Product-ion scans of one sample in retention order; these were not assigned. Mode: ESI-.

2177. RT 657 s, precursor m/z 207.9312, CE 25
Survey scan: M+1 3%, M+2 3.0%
strong (>30%): 202.0788
medium (5-30%): 202.1009 101.9407 202.0443
weak (<5%): 145.9306

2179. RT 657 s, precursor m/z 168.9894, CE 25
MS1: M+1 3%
strong (>30%): 168.9893
weak (<5%): 63.0584 117.0581 118.0050 74.9072

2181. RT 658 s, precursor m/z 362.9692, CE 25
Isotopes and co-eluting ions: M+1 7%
strong (>30%): 202.0788
medium (5-30%): 168.9893 318.9800 202.1013
weak (<5%): 202.1074 118.9923

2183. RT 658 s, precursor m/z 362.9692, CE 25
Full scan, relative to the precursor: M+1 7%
strong (>30%): 202.0788
medium (5-30%): 168.9893 202.1013 318.9802 202.1073
weak (<5%): 202.0441 202.0499

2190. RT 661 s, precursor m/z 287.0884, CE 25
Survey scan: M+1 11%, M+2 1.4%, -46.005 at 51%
strong (>30%): 202.0788
medium (5-30%): 241.0832 202.1011 202.0498
weak (<5%): 202.1074

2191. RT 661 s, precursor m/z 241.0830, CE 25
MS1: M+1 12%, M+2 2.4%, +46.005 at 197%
strong (>30%): 202.0788
medium (5-30%): 202.1012 202.0499

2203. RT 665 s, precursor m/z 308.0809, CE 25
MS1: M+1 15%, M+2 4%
strong (>30%): 202.0788
medium (5-30%): 179.0383 202.1012 202.0500

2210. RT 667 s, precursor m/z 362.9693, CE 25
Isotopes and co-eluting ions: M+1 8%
strong (>30%): 202.0788
medium (5-30%): 168.9893 318.9800 202.1012 202.0500

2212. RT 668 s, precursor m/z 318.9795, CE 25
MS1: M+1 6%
strong (>30%): 202.0788 168.9893 318.9798
medium (5-30%): 118.9923 202.1012 202.1074
weak (<5%): 202.8886

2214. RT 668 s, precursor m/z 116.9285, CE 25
strong (>30%): 116.9283 99.9255
medium (5-30%): 73.0291
weak (<5%): 99.0085

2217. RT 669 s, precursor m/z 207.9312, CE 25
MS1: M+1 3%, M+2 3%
strong (>30%): 202.0788
medium (5-30%): 202.1011 202.0503 145.9307 101.9407

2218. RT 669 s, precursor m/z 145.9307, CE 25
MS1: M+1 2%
strong (>30%): 83.0499 87.0082 101.0604 109.9403 107.9374 77.9212

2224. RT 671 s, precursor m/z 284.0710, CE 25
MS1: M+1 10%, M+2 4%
strong (>30%): 202.0788
medium (5-30%): 113.0064 202.1011 126.0671 202.1074

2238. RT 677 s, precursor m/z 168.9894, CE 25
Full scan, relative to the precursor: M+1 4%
strong (>30%): 168.9893
weak (<5%): 61.9119 91.0716 56.9215

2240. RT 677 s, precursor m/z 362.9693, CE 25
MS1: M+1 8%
strong (>30%): 202.0788
medium (5-30%): 202.1011 168.9893 318.9802 202.0504

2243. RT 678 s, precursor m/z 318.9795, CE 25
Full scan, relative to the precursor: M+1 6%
strong (>30%): 202.0788 168.9893 318.9798
medium (5-30%): 118.9923 202.1012 202.1074
weak (<5%): 202.0435 202.8875

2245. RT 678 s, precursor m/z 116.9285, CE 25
strong (>30%): 116.9282 99.9255
medium (5-30%): 73.0291

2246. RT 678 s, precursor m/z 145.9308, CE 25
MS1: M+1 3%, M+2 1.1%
strong (>30%): 101.0604 83.0498 71.0498 71.9231 88.1101 91.0666 66.0748

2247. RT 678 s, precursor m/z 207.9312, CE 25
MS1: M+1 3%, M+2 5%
strong (>30%): 202.0788
medium (5-30%): 202.1010 101.9406 202.1076
weak (<5%): 145.9306

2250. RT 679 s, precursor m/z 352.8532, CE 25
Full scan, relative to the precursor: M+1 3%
strong (>30%): 202.0788
medium (5-30%): 202.1012 146.9385
weak (<5%): 202.1079

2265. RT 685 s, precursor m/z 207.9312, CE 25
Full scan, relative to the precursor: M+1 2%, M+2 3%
strong (>30%): 202.0788
medium (5-30%): 202.1011 101.9406 202.0499 202.0445 145.9305
weak (<5%): 202.1074

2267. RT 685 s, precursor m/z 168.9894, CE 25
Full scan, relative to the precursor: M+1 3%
strong (>30%): 168.9893
weak (<5%): 132.9358 86.8223 95.3668 107.0141 51.1186 82.7816 71.2252 74.3227

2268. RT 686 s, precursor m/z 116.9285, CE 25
strong (>30%): 116.9282 99.9255
medium (5-30%): 73.0291

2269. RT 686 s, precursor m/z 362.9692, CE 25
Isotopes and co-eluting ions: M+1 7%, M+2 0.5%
strong (>30%): 202.0788
medium (5-30%): 168.9893 202.1012 318.9800 202.1077
weak (<5%): 202.8885

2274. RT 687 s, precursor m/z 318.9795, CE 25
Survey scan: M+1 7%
strong (>30%): 202.0788 168.9893 318.9796
medium (5-30%): 118.9924 202.1011 202.1075

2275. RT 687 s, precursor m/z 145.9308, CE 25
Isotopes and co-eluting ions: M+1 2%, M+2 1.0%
strong (>30%): 83.0498 101.0605 68.9000

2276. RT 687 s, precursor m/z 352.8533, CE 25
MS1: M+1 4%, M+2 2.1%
strong (>30%): 202.0788
medium (5-30%): 202.1011 146.9385 202.0434
weak (<5%): 202.1078

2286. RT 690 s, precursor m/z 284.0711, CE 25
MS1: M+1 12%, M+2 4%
strong (>30%): 202.0788 113.0064
medium (5-30%): 126.0671 202.1012
weak (<5%): 85.0113 202.8876

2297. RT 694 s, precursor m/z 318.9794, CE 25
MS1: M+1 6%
strong (>30%): 202.0788 168.9893
medium (5-30%): 318.9796 118.9923 202.1012

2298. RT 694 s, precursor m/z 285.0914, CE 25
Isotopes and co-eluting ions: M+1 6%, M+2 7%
strong (>30%): 202.0788
medium (5-30%): 76.0222 202.1013 202.0497 113.0063 202.0446

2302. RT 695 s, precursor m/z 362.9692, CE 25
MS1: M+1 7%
strong (>30%): 202.0788
medium (5-30%): 168.9893 318.9800 202.1010 202.0501 202.0442
weak (<5%): 118.9922 202.1075

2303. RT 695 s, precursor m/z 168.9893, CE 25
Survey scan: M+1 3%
strong (>30%): 168.9893
medium (5-30%): 150.9366
weak (<5%): 167.1886 157.8854 149.8186 55.9544 58.0560

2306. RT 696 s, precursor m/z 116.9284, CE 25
strong (>30%): 116.9282 99.9255
medium (5-30%): 73.0291

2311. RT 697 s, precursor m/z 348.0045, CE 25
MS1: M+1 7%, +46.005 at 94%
strong (>30%): 202.0788
medium (5-30%): 202.1010 202.0504 145.9307
weak (<5%): 202.0442 202.1075

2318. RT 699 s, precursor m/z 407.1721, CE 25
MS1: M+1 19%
strong (>30%): 202.0788
medium (5-30%): 203.0825 202.1010 202.0502
weak (<5%): 202.1138

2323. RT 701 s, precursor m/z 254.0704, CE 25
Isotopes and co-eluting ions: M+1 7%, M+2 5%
strong (>30%): 202.0788 254.0706
medium (5-30%): 124.0072 202.1010 152.0022 202.1076

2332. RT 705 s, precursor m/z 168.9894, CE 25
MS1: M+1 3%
strong (>30%): 168.9893
weak (<5%): 69.6093 98.4746 62.1101 70.5931 59.4844 65.4651 66.7576 52.1728 54.5933

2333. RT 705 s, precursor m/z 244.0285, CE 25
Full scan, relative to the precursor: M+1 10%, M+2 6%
strong (>30%): 202.0788
medium (5-30%): 200.0388 202.1010 202.0495
weak (<5%): 202.0452

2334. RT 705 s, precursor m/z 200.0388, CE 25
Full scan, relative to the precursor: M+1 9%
strong (>30%): 200.0389 150.9419 150.9342 69.0861

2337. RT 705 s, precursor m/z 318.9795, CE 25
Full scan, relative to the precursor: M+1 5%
strong (>30%): 202.0788 168.9893 318.9797
medium (5-30%): 118.9924 202.1011 202.1075
weak (<5%): 202.0435

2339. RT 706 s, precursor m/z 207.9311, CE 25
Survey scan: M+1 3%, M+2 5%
strong (>30%): 202.0788
medium (5-30%): 202.1012 101.9406 202.0443 202.0503 145.9307

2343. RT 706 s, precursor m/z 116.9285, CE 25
strong (>30%): 116.9282 99.9255
medium (5-30%): 73.0291

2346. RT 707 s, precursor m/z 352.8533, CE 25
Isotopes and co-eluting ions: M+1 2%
strong (>30%): 202.0788
medium (5-30%): 202.1012 202.0499 146.9385
weak (<5%): 202.0444 202.1073

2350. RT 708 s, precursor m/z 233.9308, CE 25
strong (>30%): 202.0788
medium (5-30%): 202.1013
weak (<5%): 202.1079 202.0388

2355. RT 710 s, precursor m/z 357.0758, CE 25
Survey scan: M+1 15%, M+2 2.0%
strong (>30%): 202.0788
medium (5-30%): 357.0765 202.1012 202.0436
weak (<5%): 202.1075

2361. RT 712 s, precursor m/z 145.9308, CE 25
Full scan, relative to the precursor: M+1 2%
strong (>30%): 101.0605 83.0499
medium (5-30%): 66.9042 68.9108

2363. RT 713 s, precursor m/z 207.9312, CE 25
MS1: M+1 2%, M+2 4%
strong (>30%): 202.0788
medium (5-30%): 202.1011 101.9406 145.9305
weak (<5%): 202.1075

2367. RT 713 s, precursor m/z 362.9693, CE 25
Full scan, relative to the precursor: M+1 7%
strong (>30%): 202.0788
medium (5-30%): 318.9798 168.9893 202.1009
weak (<5%): 202.1078

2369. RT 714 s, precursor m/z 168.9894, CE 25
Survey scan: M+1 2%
strong (>30%): 168.9893
weak (<5%): 157.1944 157.1571 125.9427 61.9696

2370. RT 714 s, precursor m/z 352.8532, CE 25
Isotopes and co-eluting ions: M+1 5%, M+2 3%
strong (>30%): 202.0788
medium (5-30%): 202.1012 146.9385
weak (<5%): 202.0441 202.1074

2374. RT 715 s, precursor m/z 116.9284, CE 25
strong (>30%): 116.9282 99.9255
medium (5-30%): 73.0290

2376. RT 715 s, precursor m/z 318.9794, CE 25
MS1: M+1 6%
strong (>30%): 202.0788 168.9894
medium (5-30%): 318.9796 118.9924 202.1012
weak (<5%): 202.1075

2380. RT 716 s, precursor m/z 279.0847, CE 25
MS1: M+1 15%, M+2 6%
strong (>30%): 202.0788
medium (5-30%): 160.0264 202.1012 202.0435 100.0036
weak (<5%): 202.1074

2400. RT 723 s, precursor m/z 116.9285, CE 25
strong (>30%): 116.9282 99.9255
medium (5-30%): 73.0291 71.0498

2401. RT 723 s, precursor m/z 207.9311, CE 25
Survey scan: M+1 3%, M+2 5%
strong (>30%): 202.0788
medium (5-30%): 202.1011 101.9407 145.9307 202.0504 117.9357
weak (<5%): 202.1074

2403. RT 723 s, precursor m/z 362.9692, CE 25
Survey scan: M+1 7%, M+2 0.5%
strong (>30%): 202.0788
medium (5-30%): 318.9798 168.9893 202.1012 118.9923
weak (<5%): 202.0442 202.1074

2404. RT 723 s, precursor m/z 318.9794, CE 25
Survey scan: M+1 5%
strong (>30%): 202.0788 168.9893 318.9799
medium (5-30%): 118.9923 202.0959 202.1008 202.1077

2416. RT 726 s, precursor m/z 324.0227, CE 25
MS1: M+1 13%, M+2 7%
strong (>30%): 202.0788
medium (5-30%): 324.0232 202.1011 202.1078 306.0126

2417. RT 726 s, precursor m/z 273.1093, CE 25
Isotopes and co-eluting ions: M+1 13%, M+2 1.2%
strong (>30%): 202.0788
medium (5-30%): 157.0982 202.1010 273.1095 202.0505
weak (<5%): 202.1079

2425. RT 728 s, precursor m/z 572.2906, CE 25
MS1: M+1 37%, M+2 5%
strong (>30%): 202.0788
medium (5-30%): 202.1012 510.2922
weak (<5%): 124.0765 202.1074

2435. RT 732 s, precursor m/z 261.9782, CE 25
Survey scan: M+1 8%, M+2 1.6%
strong (>30%): 202.0788
medium (5-30%): 145.9306 101.9406 202.1011 202.0504

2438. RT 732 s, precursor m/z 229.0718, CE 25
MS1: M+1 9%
strong (>30%): 202.0788
medium (5-30%): 202.1011
weak (<5%): 202.1074

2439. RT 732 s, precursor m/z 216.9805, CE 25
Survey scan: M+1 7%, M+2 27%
strong (>30%): 202.0788
medium (5-30%): 172.9905 202.1012 202.0442

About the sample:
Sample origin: Homo sapiens
MS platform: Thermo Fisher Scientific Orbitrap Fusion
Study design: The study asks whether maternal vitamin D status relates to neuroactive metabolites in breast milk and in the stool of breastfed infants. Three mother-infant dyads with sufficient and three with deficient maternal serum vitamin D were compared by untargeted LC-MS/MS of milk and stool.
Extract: methanol
Material: infant stool
Clinical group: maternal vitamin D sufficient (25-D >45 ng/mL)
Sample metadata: chromatography: Reversed phase; Phenomenex Luna C18 (100 mm x 1 mm, 3-micron, 100 angstrom Pore); sample source: Infant Stool MS Ionization
Data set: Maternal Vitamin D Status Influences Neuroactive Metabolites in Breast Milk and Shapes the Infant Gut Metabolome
